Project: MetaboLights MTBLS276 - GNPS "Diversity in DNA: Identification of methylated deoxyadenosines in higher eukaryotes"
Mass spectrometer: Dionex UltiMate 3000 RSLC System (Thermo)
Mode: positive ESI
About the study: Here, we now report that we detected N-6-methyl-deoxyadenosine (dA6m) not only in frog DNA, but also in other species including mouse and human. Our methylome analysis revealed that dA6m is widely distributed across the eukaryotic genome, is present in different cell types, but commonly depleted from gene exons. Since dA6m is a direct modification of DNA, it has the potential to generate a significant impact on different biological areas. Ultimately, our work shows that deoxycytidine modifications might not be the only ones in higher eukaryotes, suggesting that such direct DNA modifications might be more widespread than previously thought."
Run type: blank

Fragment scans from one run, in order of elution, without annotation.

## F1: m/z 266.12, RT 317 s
249.102;14
224.045;7
220.075;21
219.984;4
219.092;62
219.020;10
218.087;7
207.019;79
206.033;41
201.080;21
200.077;20
193.077;7
193.003;6
182.060;24
181.076;18
178.987;10
178.039;12
176.972;14
174.993;9
164.050;100
162.061;4
160.977;6
144.981;7
144.063;6
131.974;4
122.081;7
104.071;45
56.050;4

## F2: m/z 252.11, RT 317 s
233.131;16
224.044;13
211.977;29
210.970;12
210.026;49
206.034;92
204.104;34
193.086;100
188.023;17
182.031;31
178.038;57
170.060;22
164.021;9
162.948;6
160.028;17
159.091;11
148.077;43
146.081;19
134.081;24
132.080;9
129.102;13
128.070;6
105.074;8
104.071;96
102.055;10
84.080;9
59.049;9
56.049;10

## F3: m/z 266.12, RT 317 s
249.102;13
224.046;7
220.076;19
219.092;59
219.018;10
218.088;4
207.019;79
206.033;37
201.080;16
200.077;18
193.077;10
193.003;7
182.060;22
181.076;19
178.988;12
178.039;11
176.972;14
174.993;9
171.071;4
164.050;100
160.978;5
144.982;6
144.063;6
131.974;5
122.082;5
104.071;62
100.076;4
56.050;6

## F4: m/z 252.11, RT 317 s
234.028;10
233.131;18
224.044;15
211.977;34
210.969;17
210.026;47
206.033;100
204.134;11
204.104;41
196.049;14
193.086;89
188.023;24
182.031;33
178.039;63
170.060;25
164.020;6
162.948;14
160.028;13
159.092;13
148.077;44
146.080;20
134.081;25
132.081;13
129.102;26
122.081;13
104.070;88
102.055;10
56.050;12

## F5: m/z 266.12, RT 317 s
249.103;15
224.045;5
220.075;20
219.984;4
219.092;63
219.018;12
218.088;6
207.019;88
206.033;37
201.080;15
200.077;22
193.076;11
193.003;7
182.060;26
181.076;21
178.987;13
178.039;11
176.972;17
174.993;10
164.050;100
163.076;4
160.977;6
144.982;6
144.063;8
131.974;4
122.081;5
104.071;84
56.050;6

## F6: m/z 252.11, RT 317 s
234.028;9
233.130;13
224.043;10
211.977;22
211.029;11
210.969;15
210.026;43
206.033;86
204.134;9
204.104;44
196.049;9
193.086;65
188.022;17
182.031;26
178.039;64
177.007;9
170.060;21
164.021;10
160.028;20
148.077;39
146.081;16
134.081;17
132.081;9
129.102;18
128.070;9
104.070;100
58.065;9
56.050;9

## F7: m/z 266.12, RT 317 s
249.102;15
224.045;5
220.075;18
219.092;54
219.019;10
218.088;5
207.019;75
206.033;37
201.081;17
200.077;16
193.077;9
193.003;6
182.060;23
181.076;17
178.987;14
178.038;10
176.972;13
174.992;8
164.050;89
162.061;4
161.077;4
160.977;5
144.982;6
144.063;7
134.081;5
104.070;100
102.128;5
56.050;8

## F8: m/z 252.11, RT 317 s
233.130;14
224.043;6
211.977;28
210.969;17
210.026;47
206.033;90
204.104;41
196.049;11
193.086;62
188.023;15
182.032;28
178.039;68
177.007;6
170.060;22
164.021;6
162.948;16
160.028;19
159.092;16
148.077;37
146.081;19
134.081;17
132.081;17
129.102;23
122.081;12
104.070;100
102.055;8
84.081;10
56.050;13

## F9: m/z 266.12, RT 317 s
249.103;14
224.045;5
220.076;18
219.092;56
219.019;8
218.087;3
207.019;67
206.034;28
201.080;16
200.077;17
196.049;4
193.077;8
193.003;6
182.060;24
181.076;16
178.987;8
178.039;8
176.972;13
174.992;9
164.050;92
163.076;4
160.977;4
144.982;7
144.063;5
122.081;5
104.071;100
102.128;3
56.050;8

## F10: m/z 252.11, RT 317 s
233.130;14
211.977;34
210.970;14
210.027;44
206.033;100
204.103;33
196.049;14
193.086;76
188.023;14
182.031;25
178.038;64
170.059;23
162.948;7
160.028;21
159.092;13
148.077;38
146.081;23
144.081;10
134.081;15
132.081;17
129.102;22
126.091;11
122.081;13
104.071;100
102.055;9
84.081;9
59.049;12
56.050;21

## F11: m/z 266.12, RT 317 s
249.102;10
220.075;16
219.092;41
219.019;7
218.087;4
207.019;58
206.033;21
202.074;3
201.080;12
200.077;15
193.076;4
193.003;5
182.060;20
181.076;14
178.988;8
178.039;7
176.972;11
174.992;7
164.050;74
163.075;3
160.977;3
144.982;4
144.063;5
122.081;5
105.074;3
104.071;100
102.128;4
56.050;7

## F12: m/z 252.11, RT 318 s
233.131;20
211.976;27
211.030;11
210.969;14
210.026;47
206.033;100
204.104;40
196.049;12
193.086;69
188.023;19
182.031;34
178.039;72
170.060;23
164.022;6
162.948;13
160.028;22
159.092;12
148.077;50
146.081;25
134.081;15
132.081;11
129.102;18
126.091;9
122.081;6
105.074;7
104.070;90
102.055;7
56.050;13
